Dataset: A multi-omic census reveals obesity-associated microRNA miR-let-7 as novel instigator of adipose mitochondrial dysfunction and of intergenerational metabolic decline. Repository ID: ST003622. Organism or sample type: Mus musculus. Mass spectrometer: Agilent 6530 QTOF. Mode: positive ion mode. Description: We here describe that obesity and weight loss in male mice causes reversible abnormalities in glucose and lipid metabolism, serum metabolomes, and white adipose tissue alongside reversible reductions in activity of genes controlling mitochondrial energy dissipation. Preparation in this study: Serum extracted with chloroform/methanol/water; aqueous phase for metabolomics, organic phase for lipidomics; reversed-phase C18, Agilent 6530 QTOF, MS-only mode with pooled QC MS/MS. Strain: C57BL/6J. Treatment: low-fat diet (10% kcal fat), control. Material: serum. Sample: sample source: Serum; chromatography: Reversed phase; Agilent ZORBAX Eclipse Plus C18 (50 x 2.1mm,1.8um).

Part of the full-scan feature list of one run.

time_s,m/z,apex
211,184.985,7.5e2
212,68.994,1.0e3
212,140.962,7.2e2
213,305.087,1.9e3
213,136.054,1.8e3
213,321.057,8.9e2
213,151.092,7.0e2
213,167.012,1.2e3
213,100.157,1.1e3
213,137.047,1.0e3
213,224.128,9.8e2
213,173.078,9.0e2
213,102.128,8.8e2
213,139.966,8.8e2
213,100.183,6.8e2
214,190.046,1.1e3
214,419.314,8.7e2
214,342.207,7.9e2
214,43.055,7.1e2
214,417.701,3.5e3
214,487.738,2.7e3
214,197.037,1.6e3
214,345.074,1.1e3
214,246.007,1.1e3
214,284.129,9.7e2
214,229.078,8.6e2
214,419.318,8.6e2
214,216.049,7.0e2
215,71.050,3.1e3
215,418.693,2.9e3
215,241.027,2.6e3
215,866.331,1.9e3
215,555.280,1.7e3
215,850.364,1.6e3
215,856.379,1.4e3
215,426.192,1.4e3
215,537.266,1.2e3
215,155.007,1.2e3
215,258.143,1.2e3
215,362.187,8.6e2
215,379.051,4.1e3
215,373.036,3.1e3
215,265.079,3.1e3
215,243.097,2.6e3
215,128.068,2.3e3
215,117.055,2.0e3
215,99.045,1.5e3
215,329.138,1.4e3
215,81.034,1.0e3
215,154.965,9.0e2
215,225.059,8.5e2
215,444.659,7.8e2
215,310.128,1.3e3
215,530.133,1.2e3
215,267.095,1.1e3
215,393.135,8.5e2
216,432.136,1.8e3
216,86.097,6.6e2
216,237.087,1.8e3
216,355.076,1.9e3
216,370.162,1.1e3
216,90.011,8.5e2
217,333.094,4.1e3
217,172.098,1.9e3
217,190.108,1.7e3
217,223.989,1.1e3
217,151.034,9.4e2
217,83.059,7.4e2
217,172.957,7.3e2
217,166.225,7.0e2
217,130.008,2.9e3
217,116.071,2.3e3
217,190.105,1.7e3
217,176.091,1.6e3
217,217.105,1.1e3
217,214.047,1.0e3
218,201.996,1.3e3
218,345.988,1.3e3
218,142.964,8.3e2
218,402.979,8.1e2
218,183.990,7.2e2
218,116.976,1.5e3
219,98.983,1.2e3
219,218.137,9.3e2
219,149.987,7.7e2
219,173.079,1.9e3
219,159.966,1.1e3
219,198.000,7.3e2
220,156.043,1.4e3
220,131.930,6.7e2
220,262.166,2.3e3
220,191.090,2.0e3
220,774.414,1.4e3
220,226.130,1.1e3
220,324.058,7.8e2
220,144.063,6.7e2
220,221.094,1.3e3
220,110.011,1.2e3
220,123.061,8.8e2
220,394.129,7.2e2
